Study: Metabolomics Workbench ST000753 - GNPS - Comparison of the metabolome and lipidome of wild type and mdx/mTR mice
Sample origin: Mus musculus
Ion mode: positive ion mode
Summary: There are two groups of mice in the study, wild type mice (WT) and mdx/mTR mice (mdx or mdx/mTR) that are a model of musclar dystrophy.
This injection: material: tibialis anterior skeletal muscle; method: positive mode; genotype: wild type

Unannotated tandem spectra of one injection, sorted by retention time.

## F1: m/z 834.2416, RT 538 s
184.0729 (int. 462)
221.0850 (int. 23)
281.0530 (int. 27)
282.0478 (int. 16)
283.0489 (int. 18)
355.0704 (int. 76)
356.0727 (int. 50)
357.0698 (int. 65)
431.0875 (int. 17)
504.1082 (int. 18)
561.4421 (int. 15)
649.5209 (int. 21)
834.2441 (int. 1000)

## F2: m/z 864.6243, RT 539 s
184.0722 (int. 83)
547.4698 (int. 65)
549.4864 (int. 81)
573.4842 (int. 89)
575.5000 (int. 207)
591.4930 (int. 30)
806.5701 (int. 1000)
829.7243 (int. 195)
847.7347 (int. 101)
864.6208 (int. 407)

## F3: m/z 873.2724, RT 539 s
59.0632 (int. 54)
184.0721 (int. 1000)
185.0763 (int. 107)
575.4974 (int. 50)
688.6337 (int. 62)
815.7077 (int. 76)
873.2684 (int. 962)

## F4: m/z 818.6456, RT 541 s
184.0720 (int. 201)
760.5811 (int. 1000)

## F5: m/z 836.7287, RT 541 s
184.0722 (int. 643)
185.0766 (int. 71)
545.4649 (int. 48)
547.4697 (int. 82)
549.4898 (int. 173)
551.5016 (int. 55)
563.4680 (int. 227)
565.4827 (int. 94)
575.5042 (int. 264)
577.5223 (int. 112)
591.4962 (int. 74)
651.5365 (int. 830)
777.5848 (int. 41)
778.5519 (int. 59)
801.6953 (int. 116)
819.6990 (int. 58)
833.9307 (int. 35)
836.7270 (int. 1000)

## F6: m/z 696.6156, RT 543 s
265.2526 (int. 9)
297.2808 (int. 12)
318.2935 (int. 11)
325.3123 (int. 11)
395.3109 (int. 11)
395.3317 (int. 13)
397.3347 (int. 130)
409.3250 (int. 29)
411.3425 (int. 12)
423.3462 (int. 143)
425.3628 (int. 13)
523.4657 (int. 18)
577.5173 (int. 199)
579.5282 (int. 11)
581.5388 (int. 136)
591.5433 (int. 55)
605.5367 (int. 16)
629.6199 (int. 13)
660.6580 (int. 25)
678.6707 (int. 110)
679.6384 (int. 12)
696.6232 (int. 1000)

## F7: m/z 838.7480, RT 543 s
184.0729 (int. 106)
521.4525 (int. 53)
523.4689 (int. 179)
547.4688 (int. 568)
549.4840 (int. 1000)
551.5043 (int. 158)
565.4799 (int. 40)
575.4976 (int. 116)
577.5157 (int. 114)
652.5292 (int. 31)
653.5511 (int. 147)
697.5083 (int. 70)
761.5002 (int. 130)
773.5395 (int. 122)
779.6036 (int. 46)
782.5692 (int. 32)
791.5523 (int. 119)
803.7139 (int. 234)
821.7097 (int. 85)
821.7393 (int. 84)
838.7454 (int. 855)

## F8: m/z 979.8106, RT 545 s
59.0640 (int. 14)
686.6612 (int. 9)
701.5817 (int. 9)
711.6291 (int. 6)
835.6367 (int. 8)
892.8282 (int. 13)
894.6660 (int. 24)
894.6974 (int. 24)
894.7238 (int. 7)
919.7194 (int. 7)
926.8232 (int. 24)
944.7481 (int. 6)
944.8116 (int. 19)
944.8484 (int. 9)
962.7061 (int. 6)
962.7871 (int. 7)
976.7223 (int. 6)
979.8108 (int. 1000)

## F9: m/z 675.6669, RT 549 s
360.3522 (int. 227)
640.6277 (int. 1000)
658.6393 (int. 37)
675.6656 (int. 121)

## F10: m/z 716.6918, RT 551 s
59.0630 (int. 198)
600.4996 (int. 7)
680.6211 (int. 10)
699.5999 (int. 7)
714.4021 (int. 10)
716.6916 (int. 1000)

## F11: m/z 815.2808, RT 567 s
109.1011 (int. 31)
135.1152 (int. 40)
149.1314 (int. 51)
150.1352 (int. 36)
163.1471 (int. 35)
177.1624 (int. 39)
184.0720 (int. 53)
197.0804 (int. 773)
198.0838 (int. 465)
199.0858 (int. 202)
200.0882 (int. 36)
237.1120 (int. 61)
238.1151 (int. 46)
574.4881 (int. 33)
602.5714 (int. 34)
674.5251 (int. 34)
715.5627 (int. 32)
716.5685 (int. 41)
779.6296 (int. 37)
780.6369 (int. 134)
797.6392 (int. 319)
798.6421 (int. 1000)

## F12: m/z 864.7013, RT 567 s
311.2394 (int. 36)
519.4412 (int. 513)
545.4592 (int. 74)
549.4854 (int. 63)
551.5040 (int. 172)
565.4833 (int. 313)
567.4418 (int. 89)
569.4570 (int. 31)
577.5200 (int. 308)
591.4999 (int. 1000)
593.4571 (int. 80)
593.5141 (int. 83)
597.4937 (int. 50)
599.5034 (int. 137)
621.4913 (int. 92)
647.4972 (int. 32)
806.5709 (int. 153)
847.7314 (int. 390)

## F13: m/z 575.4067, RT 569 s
95.0870 (int. 15)
149.0239 (int. 241)
150.0265 (int. 87)
173.1313 (int. 21)
197.0802 (int. 267)
205.0850 (int. 192)
206.0883 (int. 107)
213.1579 (int. 27)
237.1113 (int. 19)
279.1572 (int. 476)
280.1643 (int. 365)
296.1920 (int. 22)
297.1870 (int. 36)
313.2862 (int. 33)
319.2648 (int. 15)
493.3408 (int. 35)
557.3951 (int. 34)
557.5584 (int. 37)
575.4088 (int. 1000)

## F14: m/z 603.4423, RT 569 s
147.1156 (int. 7)
149.1320 (int. 7)
181.0828 (int. 7)
189.0892 (int. 6)
197.0800 (int. 135)
223.1004 (int. 8)
229.1955 (int. 6)
231.0985 (int. 7)
235.0983 (int. 11)
237.1136 (int. 16)
255.2163 (int. 6)
263.1225 (int. 6)
265.2537 (int. 8)
289.1546 (int. 7)
351.3092 (int. 8)
353.3222 (int. 15)
393.3429 (int. 7)
547.3887 (int. 8)
571.4214 (int. 25)
575.4482 (int. 11)
585.4374 (int. 29)
603.4402 (int. 1000)

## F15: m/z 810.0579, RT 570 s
88.1127 (int. 139)
125.0000 (int. 33)
184.0708 (int. 510)
185.0712 (int. 39)
211.0975 (int. 42)
509.4203 (int. 66)
549.4800 (int. 188)
549.5141 (int. 51)
550.4806 (int. 129)
550.4985 (int. 317)
551.4861 (int. 34)
552.5059 (int. 51)
577.5132 (int. 375)
577.5466 (int. 105)
578.5227 (int. 1000)
578.5550 (int. 85)
626.5728 (int. 37)
669.4830 (int. 57)
714.7009 (int. 39)
750.5827 (int. 150)
774.6130 (int. 61)
774.7817 (int. 61)

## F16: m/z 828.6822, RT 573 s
203.1748 (int. 59)
211.0961 (int. 607)
221.1875 (int. 52)
477.4510 (int. 50)
529.4212 (int. 62)
531.4430 (int. 479)
533.4553 (int. 385)
543.4449 (int. 79)
547.4740 (int. 72)
555.4376 (int. 162)
557.4592 (int. 368)
571.4717 (int. 143)
573.4831 (int. 734)
597.4899 (int. 143)
599.5077 (int. 151)
613.5670 (int. 121)
623.4948 (int. 80)
645.4866 (int. 799)
769.4814 (int. 1000)
770.6730 (int. 79)
811.6760 (int. 477)
826.0529 (int. 124)

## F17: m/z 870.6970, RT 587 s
261.2208 (int. 40)
548.4771 (int. 59)
549.4793 (int. 53)
570.4592 (int. 78)
571.4683 (int. 216)
572.4738 (int. 394)
573.4837 (int. 853)
574.4897 (int. 496)
575.4942 (int. 570)
576.5056 (int. 85)
577.5082 (int. 93)
596.4775 (int. 86)
597.4827 (int. 225)
598.4909 (int. 413)
599.4978 (int. 668)
600.5060 (int. 63)
601.5108 (int. 112)
602.5211 (int. 55)
603.5262 (int. 62)
835.7109 (int. 102)
853.7214 (int. 1000)
867.9681 (int. 45)

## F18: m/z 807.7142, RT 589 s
184.0724 (int. 494)
185.0758 (int. 65)
536.4640 (int. 28)
547.4650 (int. 31)
553.4871 (int. 34)
789.7858 (int. 35)
797.6508 (int. 23)
807.7038 (int. 1000)

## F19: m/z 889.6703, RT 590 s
88.1125 (int. 272)
89.0719 (int. 18)
89.1155 (int. 29)
547.4768 (int. 12)
573.4825 (int. 10)
601.5248 (int. 20)
602.5103 (int. 12)
602.5328 (int. 9)
804.5611 (int. 8)
823.6812 (int. 34)
830.7339 (int. 15)
872.7074 (int. 12)
872.7346 (int. 14)
873.6810 (int. 12)
873.7207 (int. 12)
886.9476 (int. 9)
889.6747 (int. 1000)

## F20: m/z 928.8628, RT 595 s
102.1278 (int. 1000)
547.4792 (int. 30)
863.6010 (int. 34)
893.6522 (int. 35)

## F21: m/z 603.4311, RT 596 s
81.0738 (int. 69)
121.0998 (int. 91)
133.1049 (int. 88)
149.1340 (int. 124)
154.0635 (int. 74)
177.1619 (int. 79)
181.0816 (int. 103)
189.1593 (int. 70)
197.0798 (int. 1000)
203.1759 (int. 109)
223.1034 (int. 139)
231.1025 (int. 77)
231.2068 (int. 65)
263.1288 (int. 124)
271.2450 (int. 112)
425.2765 (int. 70)
479.3222 (int. 74)
571.4128 (int. 101)
571.4380 (int. 101)
585.4307 (int. 185)
585.5531 (int. 103)
601.5596 (int. 83)

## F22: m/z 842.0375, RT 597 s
88.1114 (int. 204)
184.0722 (int. 295)
205.1927 (int. 125)
207.2063 (int. 63)
261.2150 (int. 141)
282.0587 (int. 293)
552.5159 (int. 307)
569.4677 (int. 312)
573.4727 (int. 313)
783.5044 (int. 366)
809.7680 (int. 372)
823.7952 (int. 1000)
823.8499 (int. 375)
823.8762 (int. 250)
842.0416 (int. 843)

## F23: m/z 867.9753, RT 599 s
269.2370 (int. 51)
293.2182 (int. 53)
311.2447 (int. 78)
313.2768 (int. 86)
523.4714 (int. 1000)
563.7878 (int. 88)
563.8104 (int. 42)
564.8127 (int. 98)
580.5265 (int. 112)
593.5208 (int. 54)
594.5184 (int. 43)
595.4631 (int. 233)
595.4901 (int. 165)
611.8685 (int. 98)
611.8942 (int. 120)
623.5015 (int. 184)
623.5217 (int. 50)
785.6846 (int. 49)
799.7161 (int. 50)
850.7294 (int. 51)
853.7065 (int. 77)
853.7423 (int. 64)

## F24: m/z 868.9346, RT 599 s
293.2272 (int. 40)
311.2375 (int. 87)
523.4733 (int. 1000)
595.4722 (int. 282)
623.5049 (int. 300)
851.7103 (int. 153)

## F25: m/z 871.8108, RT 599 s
261.2226 (int. 99)
262.2259 (int. 48)
263.2382 (int. 56)
317.2479 (int. 34)
337.2756 (int. 39)
548.4741 (int. 39)
571.4741 (int. 192)
572.4769 (int. 349)
573.4882 (int. 651)
574.4907 (int. 865)
575.5042 (int. 494)
576.5068 (int. 723)
578.5234 (int. 35)
597.4892 (int. 403)
598.4924 (int. 667)
599.5044 (int. 430)
600.5071 (int. 718)
601.5206 (int. 52)
602.5240 (int. 115)
836.7236 (int. 193)
854.7324 (int. 1000)
868.9729 (int. 74)

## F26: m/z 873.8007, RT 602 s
263.2354 (int. 31)
550.4916 (int. 36)
551.4944 (int. 43)
552.4969 (int. 31)
573.4865 (int. 366)
574.4904 (int. 724)
575.5031 (int. 584)
576.5070 (int. 1000)
577.5086 (int. 159)
578.5141 (int. 143)
598.4903 (int. 70)
599.4988 (int. 254)
600.5043 (int. 399)
601.5181 (int. 342)
602.5239 (int. 702)
604.5387 (int. 36)
838.7352 (int. 68)
856.7454 (int. 684)
870.9705 (int. 40)

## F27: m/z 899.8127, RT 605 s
550.4936 (int. 60)
551.4958 (int. 96)
552.5025 (int. 44)
575.5007 (int. 50)
576.5076 (int. 127)
577.5072 (int. 233)
578.5090 (int. 164)
598.4944 (int. 59)
599.5027 (int. 403)
600.5066 (int. 718)
601.5204 (int. 608)
602.5225 (int. 1000)
603.5277 (int. 86)
604.5337 (int. 97)
624.5017 (int. 33)
625.5132 (int. 99)
626.5189 (int. 119)
627.5251 (int. 98)
628.5300 (int. 100)
864.7521 (int. 70)
882.7617 (int. 835)

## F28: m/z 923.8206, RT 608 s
287.2366 (int. 59)
313.2564 (int. 110)
314.2564 (int. 69)
337.2738 (int. 74)
339.2889 (int. 69)
575.5041 (int. 418)
576.5064 (int. 648)
600.5062 (int. 75)
601.5197 (int. 474)
602.5232 (int. 823)
604.5347 (int. 75)
623.5043 (int. 200)
624.5084 (int. 419)
625.5198 (int. 312)
626.5222 (int. 641)
649.5202 (int. 244)
650.5232 (int. 535)
651.5338 (int. 70)
652.5380 (int. 167)
888.7534 (int. 96)
906.7638 (int. 1000)
920.8353 (int. 68)

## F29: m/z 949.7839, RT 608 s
313.2516 (int. 65)
314.2559 (int. 37)
337.2725 (int. 42)
339.2878 (int. 38)
599.5057 (int. 99)
600.5049 (int. 173)
601.5190 (int. 447)
602.5212 (int. 737)
603.5264 (int. 37)
604.5318 (int. 34)
649.5183 (int. 292)
650.5225 (int. 673)
651.5322 (int. 377)
652.5369 (int. 722)
914.7720 (int. 76)
932.7794 (int. 1000)
946.7781 (int. 41)

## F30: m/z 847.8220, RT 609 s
263.2383 (int. 57)
264.2408 (int. 33)
313.2745 (int. 37)
547.4733 (int. 279)
548.4769 (int. 462)
549.4883 (int. 592)
550.4909 (int. 809)
551.5046 (int. 123)
552.5083 (int. 210)
573.4882 (int. 691)
574.4914 (int. 1000)
575.5033 (int. 638)
576.5063 (int. 928)
577.5187 (int. 48)
578.5229 (int. 88)
601.5202 (int. 174)
602.5239 (int. 401)
604.5361 (int. 32)
812.7217 (int. 94)
830.7339 (int. 411)
845.0546 (int. 56)
